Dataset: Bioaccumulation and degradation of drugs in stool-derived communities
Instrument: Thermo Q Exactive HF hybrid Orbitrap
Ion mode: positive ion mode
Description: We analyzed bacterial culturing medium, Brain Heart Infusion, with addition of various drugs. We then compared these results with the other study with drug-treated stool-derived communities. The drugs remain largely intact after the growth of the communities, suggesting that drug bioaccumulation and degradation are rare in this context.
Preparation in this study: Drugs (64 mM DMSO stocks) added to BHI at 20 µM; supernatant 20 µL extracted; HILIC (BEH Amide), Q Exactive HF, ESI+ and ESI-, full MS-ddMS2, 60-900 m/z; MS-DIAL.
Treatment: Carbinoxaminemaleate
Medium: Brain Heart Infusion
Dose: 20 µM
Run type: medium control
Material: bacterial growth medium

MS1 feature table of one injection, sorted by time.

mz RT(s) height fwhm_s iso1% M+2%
209.1285 140 2.8e6 2 - -
242.1612 140 1.6e6 4 - -
431.2323 140 1.5e6 3 - -
227.1523 140 1.3e6 2 - -
469.1883 140 9.5e5 3 - -
548.3069 140 8.2e5 4 - -
334.1796 140 8.0e5 2 - -
313.1434 140 6.8e5 5 - -
114.0664 140 5.5e5 3 - -
295.1654 141 2.8e6 3 - -
300.0417 141 1.7e6 2 - -
618.2594 141 1.2e6 3 - -
391.2082 141 8.3e5 2 - -
102.1280 141 8.2e5 3 - -
125.0712 141 4.0e5 2 - -
330.1660 141 3.9e6 3 14 -
196.0970 141 1.7e6 2 - -
360.1921 141 1.7e6 2 - -
550.7929 141 1.5e6 3 - -
227.1392 141 1.1e6 2 - -
292.1655 141 9.9e5 2 - -
359.2289 141 9.5e5 3 - -
230.1520 141 9.3e5 3 - -
171.1130 141 7.1e5 2 - -
203.2232 142 4.3e6 3 - -
132.0727 142 4.2e6 5 - -
326.1478 142 2.9e6 3 - -
631.3452 142 1.6e6 2 - -
233.0436 142 1.5e6 2 - -
588.3506 142 1.4e6 3 - -
384.1897 142 1.3e6 2 - -
239.1137 142 1.2e6 2 - -
370.1741 142 1.1e6 3 - -
213.1234 142 7.6e5 2 - -
765.4866 142 7.1e5 2 - -
607.3812 142 6.8e5 2 - -
169.0973 142 5.7e5 2 - -
626.3085 142 5.7e5 3 - -
719.8731 142 4.4e5 2 - -
340.1636 142 4.4e6 2 13 -
144.1019 142 3.2e6 2 - -
182.0812 142 3.2e6 2 - -
360.1321 142 3.0e6 2 - -
212.1394 142 2.4e6 2 - -
461.2608 142 2.2e6 3 31 -
368.1221 142 1.7e6 3 - -
270.1562 142 1.7e6 3 - -
74.0969 142 9.6e5 4 - -
569.7709 142 8.1e5 2 - -
196.1808 142 7.7e5 1 - -
80.0499 142 6.8e5 2 - -
585.2532 142 5.0e5 2 - -
445.2120 142 3.8e5 3 - -
645.3624 142 3.5e5 2 - -
322.1763 143 4.4e6 2 - -
318.2024 143 2.1e6 2 - -
839.4483 143 1.8e6 2 - -
356.1584 143 1.6e6 2 - -
160.0970 143 1.5e6 2 - -
358.1197 143 1.4e6 2 - -
711.3613 143 1.3e6 2 106 -
479.2974 143 1.2e6 2 - -
689.4346 143 9.3e5 2 - -
102.0917 143 8.7e5 2 - -
286.1398 143 7.7e5 3 - -
242.1136 143 7.2e5 2 - -
200.1645 143 6.1e5 3 - -
404.1585 143 5.8e5 2 - -
329.1821 143 4.5e6 2 - -
313.1277 143 4.0e6 2 - -
275.1716 143 3.8e6 2 - -
617.3293 143 2.6e6 2 - -
320.1635 143 2.6e6 2 - -
539.3189 143 1.1e6 2 - -
249.1269 143 4.4e6 3 - -
326.2075 143 3.7e6 4 - -
553.2985 143 3.1e6 2 - -
821.4389 144 2.1e6 3 - -
140.0683 144 2.2e6 3 - -
462.3035 144 4.6e6 2 - -
443.2864 144 2.6e6 2 - -
257.1474 144 2.6e6 3 - -
236.1624 144 1.9e6 2 - -
281.1497 144 1.8e6 3 - -
302.5224 144 9.6e5 4 - -
292.1656 145 3.7e6 2 - -
118.4493 145 2.3e6 3 - -
70.0656 145 3.7e6 3 - -
326.1477 145 3.7e6 2 - -
181.0971 145 2.8e6 2 - -
97.0764 145 2.2e6 2 - -
673.2954 145 2.1e6 4 - -
300.1919 145 2.1e6 3 - -
74.0969 145 1.8e6 4 - -
614.3061 145 1.8e6 4 - -
527.3190 145 1.5e6 2 - -
371.1928 145 1.2e6 3 - -
635.3397 146 4.1e6 3 38 -
600.2462 146 3.0e6 2 - -
876.4010 146 1.8e6 2 - -
510.3285 146 1.8e6 2 - -
64.0382 146 1.4e6 2 - -
284.1970 146 1.3e6 2 - -
392.2297 146 1.1e6 1 - -
408.2247 146 6.3e5 2 - -
805.3913 146 2.9e6 2 35 -
224.1395 146 2.2e6 2 - -
518.2645 146 2.0e6 2 - -
146.0812 146 1.9e6 2 - -
243.1091 146 1.4e6 3 - -
389.2396 146 1.3e6 3 - -
610.3561 146 1.2e6 2 - -
366.2023 146 1.1e6 2 - -
145.0972 146 1.0e6 2 - -
419.7265 146 9.9e5 2 - -
371.2287 146 8.4e5 2 - -
297.1556 146 4.9e5 2 - -
102.0553 146 4.6e6 2 - -
151.0579 146 3.6e6 2 - -
747.3384 146 3.0e6 2 39 -
276.1344 146 2.5e6 2 - -
417.2135 146 2.1e6 2 - -
87.0267 146 1.8e6 2 - -
242.1134 146 1.7e6 2 - -
320.1618 146 1.5e6 2 - -
814.4559 146 1.5e6 2 37 -
554.3345 146 1.4e6 3 - -
100.0760 146 1.3e6 3 - -
254.1611 146 1.3e6 2 - -
151.0554 146 9.7e5 2 - -
241.1545 146 9.6e5 2 - -
166.0533 146 6.0e5 2 - -
172.1081 146 5.8e5 2 - -
238.1551 146 5.4e5 2 - -
796.3643 147 1.9e6 2 52 -
221.0921 147 1.8e6 2 - -
141.0820 147 1.4e6 2 - -
306.1474 147 1.3e6 2 - -
429.2709 147 1.1e6 4 - -
157.1023 147 1.1e6 2 - -
401.2876 147 1.0e6 2 - -
314.2076 147 9.3e5 3 - -
736.4295 147 8.2e5 2 83 -
112.1033 147 7.4e5 2 - -
364.1888 147 6.7e5 2 - -
370.1742 147 6.4e5 1 - -
657.2469 147 6.1e5 2 - -
203.0816 147 3.8e5 2 - -
195.1606 147 3.3e6 2 14 -
553.3347 147 2.2e6 5 - -
126.1027 147 1.4e6 2 - -
357.1771 147 8.6e5 4 - -
359.2291 147 8.1e5 4 - -
300.2027 147 7.8e5 2 - -
447.2270 147 7.1e5 3 - -
795.4252 147 6.2e5 2 - -
444.2820 147 5.8e5 2 - -
229.1184 147 5.4e5 3 - -
382.2450 147 5.3e5 2 - -
84.2664 147 5.0e5 2 - -
329.1280 147 4.9e5 2 - -
368.2296 147 4.7e5 3 - -
272.1968 147 3.9e5 3 - -
543.3148 147 3.4e5 3 - -
72.4882 148 2.7e6 2 - -
157.0972 148 1.6e6 2 - -
274.1761 148 1.6e6 3 - -
72.4895 148 1.4e6 2 - -
155.0815 148 1.2e6 3 - -
163.0979 148 1.1e6 2 - -
326.7051 148 8.5e5 3 - -
217.1183 148 8.4e5 2 - -
72.5997 148 8.3e5 2 - -
163.1023 148 7.7e5 2 - -
440.2506 148 5.9e5 2 - -
710.4560 148 5.6e5 1 - -
316.1504 148 4.5e5 3 - -
403.2552 148 4.5e5 3 - -
229.0931 148 4.1e5 2 - -
378.2024 148 4.0e6 4 23 -
472.2765 148 2.1e6 2 22 -
330.2026 148 2.0e6 3 18 -
652.9044 148 1.7e6 2 - -
270.1561 148 1.5e6 5 - -
357.2133 148 1.3e6 3 - -
698.4086 148 1.2e6 3 32 -
289.1394 148 1.1e6 3 - -
103.0869 148 1.1e6 3 - -
84.0812 148 1.0e6 3 - -
201.1234 148 6.9e5 3 - -
263.1715 148 5.6e5 2 - -
254.1137 148 5.4e5 3 - -
350.1732 148 5.2e5 3 - -
185.0922 148 4.6e5 2 - -
130.0500 148 4.2e5 3 - -
525.3045 148 4.0e5 2 - -
397.2450 148 3.9e5 3 - -
286.1761 148 4.1e6 2 16 -
411.2602 148 4.0e6 3 17 -
181.0971 148 3.1e6 2 12 -
130.0863 148 3.0e6 2 - -
86.0604 148 2.0e6 2 - -
245.1497 148 1.8e6 2 - -
373.2446 148 1.6e6 3 - -
546.2924 148 1.6e6 2 37 -
187.1077 148 1.5e6 2 - -
449.2395 148 1.4e6 3 - -
470.2973 148 1.4e6 4 20 -
367.1500 148 1.2e6 2 - -
365.1921 148 8.4e5 3 - -
218.1022 148 8.0e5 3 - -
352.1867 148 7.0e5 4 - -
226.0823 148 6.2e5 3 - -
147.0895 148 5.7e5 2 - -
385.2085 148 4.4e5 3 - -
226.1186 148 4.3e5 2 - -
118.5973 148 3.7e5 3 - -
402.2350 148 3.6e5 2 - -
238.1075 148 3.6e5 2 - -
312.1919 148 3.4e5 3 - -
330.0598 149 4.7e6 2 12 -
659.3401 149 4.1e6 2 37 7
780.3900 149 3.7e6 2 46 -
686.3987 149 3.5e6 2 38 8
245.1608 149 2.1e6 2 - -
681.3219 149 2.0e6 3 35 -
245.1245 149 1.4e6 2 - -
354.2000 149 1.3e6 4 - -
310.1740 149 1.1e6 1 - -
400.1844 149 1.1e6 1 - -
262.1187 149 1.1e6 2 - -
141.0659 149 1.0e6 2 - -
224.1757 149 9.8e5 1 - -
122.0635 149 9.8e5 2 - -
74.9306 149 8.4e5 1 - -
720.3907 149 7.0e5 1 - -
620.2726 149 5.9e5 2 - -
156.0768 149 5.8e5 2 - -
105.0371 149 4.7e5 2 - -
446.2607 149 4.3e5 3 - -
251.1373 149 4.2e5 3 - -
225.1211 149 3.6e6 3 8 -
551.2996 149 1.8e6 2 50 -
328.1392 149 1.2e6 3 18 -
89.0713 149 9.8e5 2 - -
183.1129 149 7.8e5 2 - -
555.2450 149 5.1e5 7 - -
588.3029 149 4.9e5 2 - -
374.0238 149 3.6e5 2 - -
343.0491 149 3.4e5 5 - -
708.3807 150 1.8e6 2 41 -
243.1340 150 1.7e6 4 - -
222.1213 150 1.1e6 2 - -
134.1127 150 5.7e5 2 - -
562.7919 150 4.4e5 3 - -
247.1030 150 1.7e6 4 13 -
124.0870 150 1.4e6 5 - -
730.3620 150 1.3e6 2 - -
315.0903 150 1.2e6 3 - -
259.1031 150 8.2e5 3 - -
245.0896 150 7.6e5 3 - -
798.3492 150 4.3e5 2 - -
709.2564 150 3.6e5 2 80 -
245.0510 151 3.3e6 2 8 -
313.0383 151 2.1e6 2 - -
381.0258 151 1.9e6 2 - -
547.2490 151 1.3e6 3 34 -
525.2670 151 1.3e6 3 28 -
573.2818 151 1.2e6 3 - -
607.2754 151 1.2e6 3 83 -
267.0717 151 8.8e5 2 - -
350.1213 151 8.0e5 3 - -
641.2694 151 7.8e5 3 64 -
383.0779 151 6.9e5 3 - -
201.0870 151 6.3e5 3 - -
569.2303 151 6.2e5 2 - -
675.2624 151 5.6e5 1 61 -
449.0128 151 5.6e5 2 - -
165.0134 151 5.6e5 4 - -
703.3043 151 5.5e5 4 32 -
327.0904 151 4.8e5 3 - -
335.0590 151 4.6e5 2 - -
455.2254 151 4.3e5 2 - -
372.1027 151 4.1e5 2 - -
362.0200 151 3.4e6 2 15 -
185.1149 151 2.4e6 4 8 -
294.0325 151 2.3e6 2 13 -
430.0074 151 9.1e5 2 - -
132.0033 151 6.9e5 3 - -
505.0733 151 6.1e5 2 - -
105.0426 151 6.0e5 4 - -
218.1517 151 5.2e5 5 - -
497.9950 151 5.1e5 2 - -
203.0767 151 4.3e5 2 - -
236.1119 151 4.2e5 3 - -
403.0467 151 3.8e5 2 - -
725.2856 151 3.7e5 2 - -
123.0442 151 3.6e5 2 - -
192.0608 151 3.5e5 2 - -
312.0407 151 3.5e5 2 - -
637.2180 151 3.4e5 2 - -
434.0000 151 4.6e6 2 13 -
87.0444 151 4.6e6 1 - -
498.9015 151 4.4e6 3 9 -
86.0604 151 4.0e6 1 - -
501.9876 151 3.1e6 2 12 -
566.8889 151 2.9e6 3 10 -
634.8762 151 1.6e6 3 - -
569.9750 151 1.6e6 2 - -
236.0716 151 1.5e6 4 - -
176.0658 151 1.2e6 3 - -
165.0547 151 1.1e6 3 - -
702.8635 151 1.0e6 3 - -
136.0758 151 1.0e6 3 - -
170.1004 151 9.7e5 2 - -
637.9620 151 9.4e5 2 - -
437.0861 151 8.8e5 2 - -
301.1104 151 8.7e5 2 - -
119.0835 151 8.2e5 4 - -
770.8509 151 7.6e5 3 - -
705.9499 151 7.4e5 2 - -
573.0612 151 7.2e5 2 - -
369.0990 151 7.1e5 2 - -
773.9375 151 4.9e5 2 - -
163.0472 151 4.1e5 2 - -
126.1366 152 3.1e6 3 - -
206.0400 152 7.7e5 3 - -
80.1314 152 7.1e5 3 - -
838.8381 152 6.7e5 3 - -
449.0497 152 4.7e5 2 - -
523.2110 152 4.6e5 2 - -
413.0882 152 4.0e5 3 - -
369.0623 152 1.2e6 2 - -
376.1869 152 9.5e5 5 - -
345.1011 152 9.5e5 3 - -
437.0497 152 5.7e5 2 - -
519.1862 152 5.7e5 3 - -
340.1844 152 5.4e5 4 - -
541.1683 152 4.7e5 2 - -
434.2455 152 4.5e5 4 - -
146.1176 152 4.7e6 4 6 -
301.0747 152 2.8e6 2 - -
377.9761 152 2.7e6 2 11 -
445.9637 152 1.6e6 2 - -
255.1316 152 1.6e6 5 - -
277.1135 152 1.3e6 3 - -
313.0745 152 9.2e5 2 - -
513.9510 152 8.8e5 2 - -
491.2503 152 7.5e5 3 - -
296.1584 152 7.4e5 4 - -
263.0979 152 7.1e5 3 - -
275.0613 152 7.1e5 2 - -
399.2349 152 6.7e5 4 - -
275.1002 152 5.7e5 5 - -
381.0622 152 5.7e5 2 - -
363.9969 152 5.5e5 2 - -
331.0855 152 5.2e5 2 - -
581.9383 152 5.1e5 2 - -
528.3026 152 5.0e5 2 - -
166.1347 152 4.6e5 4 - -
424.2166 152 4.6e5 2 - -
116.0614 152 4.4e5 3 - -
513.2330 152 4.2e5 3 - -
192.0243 152 3.8e5 2 - -
577.2265 152 3.6e5 4 - -
265.0595 152 3.5e5 2 - -
148.0345 153 3.9e6 3 - -
228.0219 153 3.3e6 2 - -
296.0094 153 2.6e6 2 - -
499.1776 153 1.8e6 3 22 -
497.2043 153 1.6e6 3 26 -
216.0220 153 1.4e6 2 - -
180.0743 153 1.4e6 3 - -
279.1339 153 1.3e6 4 - -
521.1597 153 1.0e6 3 - -
318.2023 153 1.0e6 3 - -
209.0922 153 8.6e5 4 - -
284.0094 153 7.5e5 2 - -
380.1430 153 7.2e5 4 - -
402.2347 153 6.6e5 5 - -
589.1465 153 5.7e5 2 - -
394.1586 153 5.3e5 4 - -
338.1188 153 4.9e5 3 - -
467.1752 153 4.9e5 4 - -
351.9972 153 4.5e5 2 - -
304.1245 153 4.2e5 2 - -
398.1275 153 4.2e5 3 - -
512.2598 153 3.8e5 2 - -
648.2623 153 3.5e5 2 - -
402.1239 153 3.4e5 3 - -
475.2223 153 2.4e6 4 26 -
311.0592 153 1.9e6 2 - -
530.2338 153 1.8e6 2 23 -
272.1605 153 1.1e6 3 - -
393.0258 153 9.0e5 2 - -
274.1762 153 8.8e5 4 - -
271.0400 153 8.4e5 2 - -
372.1766 153 7.6e5 3 - -
379.0463 153 7.4e5 2 - -
523.2015 153 6.1e5 2 - -
